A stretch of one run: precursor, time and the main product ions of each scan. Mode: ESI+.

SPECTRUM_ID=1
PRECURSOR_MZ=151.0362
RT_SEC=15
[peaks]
105.0035 [100]
86.9927 [81]
128.0197 [47]
123.0144 [42]
68.9824 [23]
100.0247 [20]
146.0308 [19]
96.9885 [17]
82.0144 [15]
110.0092 [14]
118.0364 [12]
87.9935 [11]
106.0051 [10]
107.0018 [10]
88.9895 [10]
129.0213 [6]
124.0143 [5]

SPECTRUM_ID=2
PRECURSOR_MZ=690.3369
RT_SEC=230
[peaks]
213.1248 [100]
214.1259 [15]
329.1164 [13]
347.1289 [9]
301.1225 [7]
311.1070 [7]
326.2085 [6]
248.0972 [6]
442.2000 [6]
424.1901 [5]
116.0718 [5]
460.2074 [5]
86.0962 [4]
478.2246 [4]

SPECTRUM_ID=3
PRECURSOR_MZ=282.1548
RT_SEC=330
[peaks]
223.1178 [100]
232.1237 [48]
214.1129 [28]
205.1071 [22]
204.1113 [14]
213.1152 [14]
195.1065 [13]
186.0963 [13]
161.1344 [9]
180.0817 [8]
189.0878 [8]
107.0837 [7]
162.0617 [7]
95.0881 [7]
151.0522 [6]
171.0757 [6]
136.0471 [6]
160.0710 [6]
227.1318 [6]
93.0685 [6]
159.1162 [6]
189.0434 [6]
179.0754 [5]
133.1034 [5]
115.0061 [5]
210.1080 [5]
161.0734 [5]
183.0294 [5]

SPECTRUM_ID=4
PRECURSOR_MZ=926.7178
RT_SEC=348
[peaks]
926.7209 [100]
924.7047 [2]
923.0095 [1]
908.7066 [1]

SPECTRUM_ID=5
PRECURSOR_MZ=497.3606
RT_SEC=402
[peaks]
497.3595 [100]
495.3128 [21]
135.1171 [14]
175.1502 [11]
95.0827 [8]
229.1940 [7]
439.3580 [7]
201.1633 [6]
149.1321 [6]
421.3512 [6]
215.1787 [6]
219.1785 [6]
203.1787 [6]
147.1180 [6]
191.1788 [5]

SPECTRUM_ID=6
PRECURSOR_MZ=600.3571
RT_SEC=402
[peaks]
577.3417 [100]
595.3516 [38]
578.3464 [33]
596.3568 [14]
579.3489 [7]
559.3311 [5]

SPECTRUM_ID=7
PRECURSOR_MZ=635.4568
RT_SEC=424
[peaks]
355.2171 [100]
337.2061 [29]
356.2202 [24]
635.4540 [8]
373.2254 [8]
338.2095 [5]

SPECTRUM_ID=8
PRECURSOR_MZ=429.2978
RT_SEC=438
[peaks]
429.2977 [100]
399.7770 [8]
413.2394 [7]
149.0931 [5]
371.2919 [5]
137.0954 [4]
353.1969 [3]
223.1365 [3]
121.1002 [3]
391.2713 [3]

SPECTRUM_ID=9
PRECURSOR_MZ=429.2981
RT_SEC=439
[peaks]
429.2981 [100]
427.2863 [10]
149.0995 [8]
413.2347 [5]
414.2404 [4]
85.0289 [3]
273.2219 [3]
223.1375 [3]

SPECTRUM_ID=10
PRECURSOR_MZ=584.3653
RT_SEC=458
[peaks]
561.3484 [100]
579.3596 [33]
562.3529 [30]
580.3631 [13]
563.3658 [7]
543.3422 [5]

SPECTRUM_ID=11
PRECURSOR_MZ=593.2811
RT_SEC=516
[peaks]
593.2808 [100]
533.2581 [14]
534.2600 [7]
309.2890 [3]

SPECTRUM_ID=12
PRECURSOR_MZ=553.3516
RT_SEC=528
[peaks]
553.3527 [100]
550.6352 [17]
530.3467 [16]
87.0440 [15]
551.6409 [12]
530.8514 [9]
355.0676 [6]
531.3528 [5]

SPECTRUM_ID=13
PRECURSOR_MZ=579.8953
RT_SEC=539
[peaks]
87.0454 [100]
559.3650 [24]
203.1307 [22]
117.0935 [19]
417.2488 [16]

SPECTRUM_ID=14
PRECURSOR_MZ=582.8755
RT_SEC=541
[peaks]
582.8755 [100]
87.0446 [22]
559.3705 [17]

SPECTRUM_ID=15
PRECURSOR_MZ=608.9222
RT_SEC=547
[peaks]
87.0450 [100]
588.3924 [27]
117.0949 [25]
203.1349 [18]

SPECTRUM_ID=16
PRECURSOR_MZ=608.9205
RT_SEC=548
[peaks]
87.0453 [100]
588.3939 [25]
203.1308 [22]
588.8969 [18]
175.1365 [15]
145.0907 [14]
417.2496 [14]
341.2024 [14]

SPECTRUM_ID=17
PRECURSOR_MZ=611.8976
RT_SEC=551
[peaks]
611.8986 [100]
87.0453 [25]
341.1947 [7]
588.8987 [7]
88.0489 [6]
588.3871 [5]
589.3735 [4]
417.2511 [4]
475.2921 [4]

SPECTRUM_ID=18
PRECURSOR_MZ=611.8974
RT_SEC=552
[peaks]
611.9005 [100]
87.0457 [33]
588.3932 [17]
588.8944 [10]
591.3727 [7]
341.1964 [6]
533.3389 [5]
203.1330 [5]

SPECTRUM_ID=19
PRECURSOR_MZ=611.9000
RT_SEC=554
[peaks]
611.8987 [100]
87.0456 [31]
355.0788 [17]
588.8967 [13]
356.0771 [9]
285.0092 [9]
223.0715 [8]
149.0519 [8]
200.9559 [7]
359.0313 [7]

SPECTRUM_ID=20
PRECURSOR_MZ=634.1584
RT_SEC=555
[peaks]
634.1629 [100]
357.0798 [21]
358.0700 [15]
226.9570 [12]
223.0673 [12]
356.0742 [11]
359.0743 [10]
374.1065 [9]
225.0609 [9]
299.0687 [8]
301.0618 [7]
355.0745 [7]
361.0303 [6]
227.0463 [6]
287.0098 [6]
300.0655 [6]
302.0630 [6]
631.4142 [6]
283.0414 [5]
224.0665 [5]
371.1054 [5]
87.0424 [5]
360.0434 [5]

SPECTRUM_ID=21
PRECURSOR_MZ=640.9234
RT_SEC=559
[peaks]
640.9202 [100]
87.0463 [34]
617.4186 [11]
203.1334 [8]
417.2526 [7]
617.9178 [7]
341.2005 [5]
618.4214 [4]
89.0612 [4]
475.2988 [4]
310.3153 [4]
145.0868 [3]
360.2153 [3]

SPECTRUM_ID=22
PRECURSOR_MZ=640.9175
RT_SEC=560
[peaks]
640.9213 [100]
87.0458 [20]
617.4192 [7]
617.9075 [5]
417.2555 [4]
203.1296 [4]
310.3135 [3]
200.1227 [3]
145.0886 [3]
618.4290 [3]
399.2440 [3]
475.2921 [2]
591.3851 [2]
261.1765 [2]

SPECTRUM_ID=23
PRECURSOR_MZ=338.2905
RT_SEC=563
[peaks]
338.2900 [100]
134.0981 [29]
267.2037 [12]
266.1930 [6]

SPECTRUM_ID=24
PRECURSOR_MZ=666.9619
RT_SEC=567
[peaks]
599.4344 [100]
87.0455 [79]
600.4397 [34]
621.4219 [20]
203.1319 [17]
622.0420 [17]
622.4203 [11]
117.0936 [10]
226.9572 [10]

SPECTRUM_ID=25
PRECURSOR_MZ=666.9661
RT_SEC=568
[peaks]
87.0452 [100]
599.4399 [57]
203.1312 [39]
600.4407 [27]
646.4363 [26]
261.1771 [18]
200.1257 [16]
622.0294 [14]
621.4188 [12]
646.9495 [11]
175.1395 [11]
117.0933 [10]
233.1767 [10]
533.3295 [8]
359.2126 [7]
255.1635 [7]
145.0891 [7]

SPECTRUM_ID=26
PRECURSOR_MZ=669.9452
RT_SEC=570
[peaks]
669.9430 [100]
87.0456 [29]
599.4365 [15]
646.4301 [6]
600.4402 [6]
203.1315 [6]
647.4520 [4]
341.1984 [3]
261.1729 [3]
145.0864 [3]
81.0333 [3]
646.9454 [3]
200.1257 [3]
533.3364 [3]
649.4172 [2]
88.0493 [2]
90.9771 [2]
622.0419 [2]
591.3804 [2]
457.2900 [2]
475.3027 [2]

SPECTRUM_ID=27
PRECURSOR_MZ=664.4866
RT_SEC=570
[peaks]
87.0454 [100]
203.1293 [26]
599.4405 [22]
117.0930 [14]
646.4390 [11]
99.0826 [10]
175.1375 [8]
233.1827 [8]
622.0246 [8]
145.0904 [7]
600.4431 [7]
88.0500 [7]
417.2597 [6]
319.2192 [5]
226.9522 [5]
341.2017 [5]
359.2070 [5]
320.8667 [5]

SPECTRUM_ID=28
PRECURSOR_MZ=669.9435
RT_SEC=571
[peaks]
669.9424 [100]
87.0452 [40]
599.4334 [13]
646.4351 [9]
203.1324 [9]
646.9404 [7]
200.1257 [4]
591.3817 [4]
341.2025 [3]
352.8421 [3]
117.0933 [3]
649.4312 [3]
647.4435 [3]
226.9588 [3]
600.4475 [3]
622.0311 [3]
359.2144 [3]
204.1312 [3]
475.2965 [3]
88.0473 [2]
157.1259 [2]

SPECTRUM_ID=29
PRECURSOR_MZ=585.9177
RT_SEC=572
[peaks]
157.1254 [100]
299.1428 [73]
582.8814 [73]
184.8898 [51]
565.8896 [49]
177.1224 [47]
451.3792 [42]

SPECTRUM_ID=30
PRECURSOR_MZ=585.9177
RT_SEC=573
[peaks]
157.1259 [100]
582.8719 [85]
583.3823 [59]
299.1421 [41]
582.3903 [35]
158.9664 [33]
99.0828 [33]
184.8928 [32]

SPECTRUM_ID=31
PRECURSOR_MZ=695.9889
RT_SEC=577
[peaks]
87.0450 [100]
203.1312 [52]
117.0939 [24]
675.4564 [18]
533.3450 [16]
145.0906 [15]
226.9494 [14]
692.4730 [14]
261.1725 [13]
175.1373 [11]
319.2214 [10]
216.9279 [10]
309.2887 [10]
591.3904 [10]

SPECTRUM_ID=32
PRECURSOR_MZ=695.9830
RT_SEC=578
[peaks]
87.0461 [100]
203.1327 [24]
117.0951 [16]
675.4570 [14]
226.9550 [13]
145.0897 [12]
417.2519 [11]
261.1747 [8]
175.1381 [8]
99.0829 [8]
229.1543 [7]
675.9587 [7]
200.1266 [7]
216.9276 [6]
233.1784 [6]
88.0498 [6]
341.1895 [5]
158.9666 [5]
157.1254 [5]

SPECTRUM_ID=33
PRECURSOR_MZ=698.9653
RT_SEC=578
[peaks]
698.9658 [100]
87.0453 [30]
203.1315 [8]
675.4620 [8]
261.1723 [6]
200.1280 [4]
533.3326 [3]
675.9661 [3]
145.0878 [3]
226.9546 [3]
417.2513 [3]
573.3678 [3]
475.2935 [2]
341.1983 [2]
319.2144 [2]
658.4905 [2]

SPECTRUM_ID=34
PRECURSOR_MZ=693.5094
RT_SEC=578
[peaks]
87.0456 [100]
203.1327 [27]
175.1352 [19]
691.4771 [18]
226.9532 [15]
117.0938 [15]
417.2507 [13]
444.7773 [11]
233.1809 [10]
81.0318 [10]
216.9270 [10]
475.2942 [9]
341.2044 [9]
690.5282 [9]
145.0895 [8]
675.4785 [8]
255.1649 [7]
649.4186 [7]
691.5334 [7]
690.4549 [7]
99.0811 [6]
399.2487 [6]

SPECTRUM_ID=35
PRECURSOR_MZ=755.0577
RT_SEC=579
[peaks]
175.1373 [100]
117.0947 [93]
233.1809 [70]
115.0771 [56]
87.0444 [54]

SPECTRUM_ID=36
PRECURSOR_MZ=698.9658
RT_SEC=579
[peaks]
698.9641 [100]
87.0456 [31]
675.4601 [7]
203.1315 [6]
675.9694 [6]
676.4631 [4]
475.2920 [3]
417.2460 [3]
533.3418 [2]
261.1755 [2]
200.1255 [2]
560.5142 [2]
359.2086 [2]
158.9682 [2]
649.4351 [2]
88.0494 [2]
139.0767 [2]
457.2715 [2]
81.0319 [1]
255.1701 [1]
591.3816 [1]
229.1498 [1]

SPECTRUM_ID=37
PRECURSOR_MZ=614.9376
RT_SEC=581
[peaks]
157.1264 [100]
611.9017 [86]
612.4055 [60]
611.4025 [57]
87.0458 [47]
594.4159 [42]
362.8325 [33]
99.0811 [29]
216.9240 [25]
177.1236 [24]
117.0922 [22]

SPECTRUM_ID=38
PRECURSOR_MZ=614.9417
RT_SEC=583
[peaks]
157.1259 [100]
611.9021 [99]
611.3932 [52]
594.4053 [45]
99.0840 [43]
612.4006 [34]
612.9131 [33]
613.4111 [31]
117.0913 [30]
115.0776 [26]
487.3354 [25]
384.7843 [25]
215.1718 [23]
362.8365 [19]
594.9127 [19]

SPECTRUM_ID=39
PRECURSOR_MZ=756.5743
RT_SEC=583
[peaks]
756.5735 [100]
389.2570 [2]
226.9575 [2]

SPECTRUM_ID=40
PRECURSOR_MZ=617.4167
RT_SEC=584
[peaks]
617.4203 [100]
615.5939 [27]
540.0184 [19]
477.9978 [14]
558.0282 [14]
157.1269 [11]
99.0820 [7]
594.9220 [5]
594.4235 [5]
393.9830 [5]
573.3638 [4]
413.9784 [4]
456.0099 [4]
476.0031 [4]
351.9632 [4]
87.0466 [4]
615.5048 [4]
353.9569 [3]
415.9723 [3]
226.9605 [3]
216.9249 [3]

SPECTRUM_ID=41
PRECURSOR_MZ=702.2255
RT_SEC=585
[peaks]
698.9656 [100]
355.0768 [96]
299.0685 [66]
699.4697 [52]
223.0690 [45]
359.0338 [39]
698.4613 [39]
356.0755 [34]
371.1098 [27]
285.0145 [25]
699.9734 [23]
429.0948 [19]
360.0338 [19]
357.0745 [18]
225.0470 [17]
224.0708 [14]
226.9549 [13]
297.0853 [13]
372.1056 [13]
300.0686 [13]
73.0489 [10]
167.0597 [10]
361.0322 [10]
373.1056 [10]
430.0930 [9]
149.0471 [8]
281.0574 [8]
286.0144 [8]

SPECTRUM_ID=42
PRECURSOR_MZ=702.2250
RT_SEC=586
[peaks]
355.0775 [100]
698.9657 [59]
299.0674 [58]
223.0683 [45]
359.0362 [42]
699.4674 [40]
371.1118 [35]
285.0155 [34]
356.0773 [32]
429.0979 [28]
698.4671 [26]
357.0742 [22]
297.0873 [15]
224.0686 [15]
301.0663 [15]
699.9673 [14]
361.0314 [13]
225.0480 [13]
360.0328 [12]
300.0704 [12]
372.1080 [11]
226.9590 [11]
167.0581 [10]
281.0559 [9]
445.1252 [8]
158.9654 [8]
267.0063 [7]
373.0944 [7]

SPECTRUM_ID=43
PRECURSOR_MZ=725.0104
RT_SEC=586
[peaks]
87.0453 [100]
117.0934 [15]
203.1322 [15]
145.0892 [14]
233.1766 [11]
200.1289 [11]
704.4792 [11]
175.1354 [10]
99.0831 [9]
417.2575 [8]
309.2914 [8]
341.2031 [8]
705.4750 [8]
399.2517 [7]
475.2965 [7]

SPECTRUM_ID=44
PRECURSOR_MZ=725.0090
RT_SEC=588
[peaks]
87.0456 [100]
203.1326 [24]
117.0947 [17]
145.0893 [12]
475.2953 [9]
261.1763 [8]
341.1983 [8]
175.1359 [8]
88.0514 [8]
704.4805 [7]
704.9796 [7]
417.2549 [6]
200.1258 [6]
255.1598 [6]
573.3655 [6]
233.1835 [4]
707.4697 [4]
319.2201 [4]
649.4197 [4]

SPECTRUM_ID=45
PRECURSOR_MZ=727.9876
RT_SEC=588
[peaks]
727.9892 [100]
87.0463 [22]
725.1573 [13]
724.8260 [8]
203.1329 [8]
704.9835 [6]
417.2504 [4]
725.4857 [4]
261.1754 [4]
200.1287 [4]
725.8317 [3]
704.4861 [3]
229.1512 [3]
88.0498 [3]
145.0905 [3]
649.4255 [2]
117.0919 [2]
457.2895 [2]
533.3360 [2]
707.4598 [2]
341.2008 [2]
726.1705 [2]
115.0775 [2]
175.1376 [2]
705.4905 [1]
591.3909 [1]
319.2282 [1]
226.9559 [1]

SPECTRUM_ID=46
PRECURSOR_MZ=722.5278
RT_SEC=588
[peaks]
87.0457 [100]
203.1311 [18]
175.1368 [10]
261.1735 [9]
145.0885 [9]
319.2178 [9]
417.2547 [8]
200.1257 [8]
117.0936 [8]
233.1788 [7]
229.1514 [7]
649.4269 [7]
88.0488 [7]
341.2032 [6]
258.1695 [5]
262.1790 [5]
255.1633 [5]
59.0522 [4]

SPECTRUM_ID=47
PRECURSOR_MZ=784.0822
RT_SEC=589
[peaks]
117.0926 [100]
175.1362 [65]
505.3437 [58]
186.1270 [55]
389.2561 [46]
621.4273 [42]
215.1489 [37]
87.0468 [33]
409.2769 [30]
467.3181 [28]
679.4771 [25]
371.2454 [24]
447.3056 [23]
737.5174 [22]
780.5197 [21]

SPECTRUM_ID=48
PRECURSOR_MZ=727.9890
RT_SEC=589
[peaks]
727.9893 [100]
87.0461 [30]
724.8334 [8]
203.1330 [8]
725.1631 [7]
704.4883 [6]
725.4978 [5]
725.8361 [5]
200.1284 [4]
475.2953 [3]
261.1761 [3]
591.3848 [3]
704.9855 [3]
341.2006 [3]
417.2551 [3]
88.0497 [3]
229.1493 [2]
399.2448 [2]
359.2107 [2]
81.0330 [2]
255.1603 [2]
145.0881 [2]
649.4283 [2]
117.0928 [2]
320.8741 [2]
515.3298 [2]
705.4828 [2]
707.4747 [1]

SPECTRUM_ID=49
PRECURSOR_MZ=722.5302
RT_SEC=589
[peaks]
87.0456 [100]
203.1314 [38]
145.0907 [18]
200.1272 [17]
233.1800 [17]
117.0937 [15]
175.1375 [12]
261.1773 [11]
341.2027 [10]
359.2165 [9]
417.2580 [8]
475.2938 [7]
88.0468 [6]
591.3884 [6]
157.1243 [6]
515.3313 [6]
704.4780 [6]
649.4230 [5]
399.2366 [5]
229.1480 [5]
707.4618 [5]
204.1413 [4]
418.2585 [4]
650.4279 [4]
99.0822 [4]

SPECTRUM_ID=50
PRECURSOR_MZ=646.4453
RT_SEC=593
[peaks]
646.4464 [100]
157.1275 [8]
623.4415 [6]
623.9330 [5]
115.0785 [4]
371.2431 [4]
99.0808 [3]
643.4487 [3]

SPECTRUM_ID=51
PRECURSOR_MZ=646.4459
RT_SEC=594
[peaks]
646.4432 [100]
157.1271 [14]
623.9415 [5]
623.4462 [5]
295.1949 [3]
226.9578 [3]
215.1685 [3]
184.8910 [3]

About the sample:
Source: Mus musculus
Instrument: maXis
Preparation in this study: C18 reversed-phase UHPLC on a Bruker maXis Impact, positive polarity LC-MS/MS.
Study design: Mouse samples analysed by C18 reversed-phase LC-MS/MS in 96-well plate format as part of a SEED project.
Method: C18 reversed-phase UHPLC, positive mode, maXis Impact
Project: SEED - select analysis files
